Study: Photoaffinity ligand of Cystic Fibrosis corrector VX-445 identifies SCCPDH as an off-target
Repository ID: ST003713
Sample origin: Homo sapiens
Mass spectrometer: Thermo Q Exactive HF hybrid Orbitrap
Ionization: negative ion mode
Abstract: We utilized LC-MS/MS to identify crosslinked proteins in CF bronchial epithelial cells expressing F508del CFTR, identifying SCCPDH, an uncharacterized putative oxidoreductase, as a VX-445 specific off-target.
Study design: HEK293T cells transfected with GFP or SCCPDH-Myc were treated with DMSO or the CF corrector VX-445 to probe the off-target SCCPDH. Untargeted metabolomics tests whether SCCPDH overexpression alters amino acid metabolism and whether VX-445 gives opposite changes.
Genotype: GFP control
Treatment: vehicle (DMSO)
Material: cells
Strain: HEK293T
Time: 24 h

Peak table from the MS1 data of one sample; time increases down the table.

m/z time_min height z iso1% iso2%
589.968 6.12 7.6e4 - - -
1019.486 6.12 5.1e4 - - -
963.900 6.12 2.7e4 - - -
726.879 6.12 2.6e4 - - -
114.989 6.12 2.3e5 - - -
327.970 6.12 1.0e5 - - -
691.382 6.12 8.6e4 - - -
453.993 6.12 6.6e4 - - -
521.980 6.12 6.4e4 - - -
1042.508 6.12 4.0e4 - - -
951.833 6.12 3.8e4 - - -
929.874 6.12 3.7e4 - - -
113.282 6.12 2.4e4 - - -
827.358 6.12 9.4e4 - - -
861.351 6.12 8.3e4 1 28 -
725.944 6.12 7.7e4 - - -
974.161 6.12 7.5e4 - - -
974.496 6.12 3.7e4 - - -
1031.821 6.12 3.3e4 - - -
339.008 6.12 2.4e4 - - -
79.239 6.12 2.4e4 - - -
963.365 6.13 8.3e4 - - -
963.332 6.13 7.2e4 - - -
259.982 6.13 5.2e4 - - -
906.174 6.13 3.4e4 - - -
318.018 6.13 3.3e4 - - -
114.055 6.13 1.2e5 - - -
725.877 6.13 9.2e4 - - -
793.865 6.13 6.9e4 - - -
386.006 6.13 5.4e4 1 21 -
623.394 6.13 3.6e4 - - -
182.043 6.14 7.7e4 - - -
725.911 6.14 3.2e4 - - -
1002.335 6.14 3.1e4 - - -
250.031 6.14 2.6e4 - - -
998.362 6.14 2.2e4 - - -
861.886 6.14 4.0e4 - - -
250.995 6.14 2.6e4 - - -
112.689 6.14 2.5e4 - - -
725.409 6.15 7.9e4 - - -
793.932 6.15 7.1e4 - - -
934.883 6.15 2.9e4 - - -
403.021 6.15 2.4e4 - - -
895.913 6.16 2.5e4 - - -
1019.846 6.16 2.3e4 - - -
191.994 6.16 2.0e5 - - -
866.360 6.16 5.2e4 - - -
997.894 6.16 3.8e4 - - -
79.957 6.16 3.4e4 - - -
1036.329 6.16 2.5e4 - - -
895.378 6.17 1.2e5 - - -
827.926 6.17 2.6e4 - - -
126.002 6.18 6.5e4 - - -
798.373 6.18 4.6e4 - - -
900.354 6.18 4.5e4 - - -
832.366 6.18 4.2e4 - - -
798.908 6.18 3.1e4 - - -
968.341 6.18 3.0e4 - - -
730.385 6.19 5.7e4 1 23 -
866.895 6.19 2.8e4 - - -
764.379 6.19 5.1e4 - - -
696.391 6.19 3.3e4 - - -
871.871 6.20 3.6e4 1 30 -
832.902 6.20 3.2e4 - - -
125.010 6.20 2.8e4 - - -
803.883 6.21 5.1e4 1 20 -
900.890 6.21 2.5e4 - - -
599.920 6.21 7.3e4 1 11 -
735.896 6.21 5.3e4 1 16 -
531.932 6.22 7.6e4 - - -
667.908 6.22 7.1e4 1 11 -
623.085 6.22 2.6e4 - - -
215.159 6.22 1.9e5 - - -
107.025 6.22 5.2e4 - - -
463.944 6.23 7.5e4 - - -
152.119 6.23 5.8e4 - - -
395.957 6.23 7.9e4 - - -
555.097 6.24 3.5e4 - - -
419.122 6.24 3.3e4 - - -
487.110 6.24 3.4e4 - - -
182.074 6.25 1.7e5 - - -
183.075 6.26 3.6e4 - - -
182.075 6.26 1.8e5 1 3 -
208.072 6.26 2.7e4 - - -
132.867 6.27 1.2e5 - - -
394.891 6.28 2.9e4 - - -
295.065 6.28 4.8e4 - - -
123.901 6.28 2.4e4 - - -
271.104 6.29 7.7e4 1 14 -
163.061 6.29 3.7e4 - - -
157.011 6.29 3.5e4 - - -
219.045 6.30 6.0e4 - - -
244.067 6.30 2.9e4 - - -
217.048 6.31 1.9e5 1 7 -
254.926 6.33 2.7e4 - - -
132.867 6.34 1.5e5 - - -
134.864 6.34 8.1e4 - - -
134.865 6.34 4.8e4 - - -
136.862 6.34 4.0e4 - - -
326.903 6.35 2.4e4 - - -
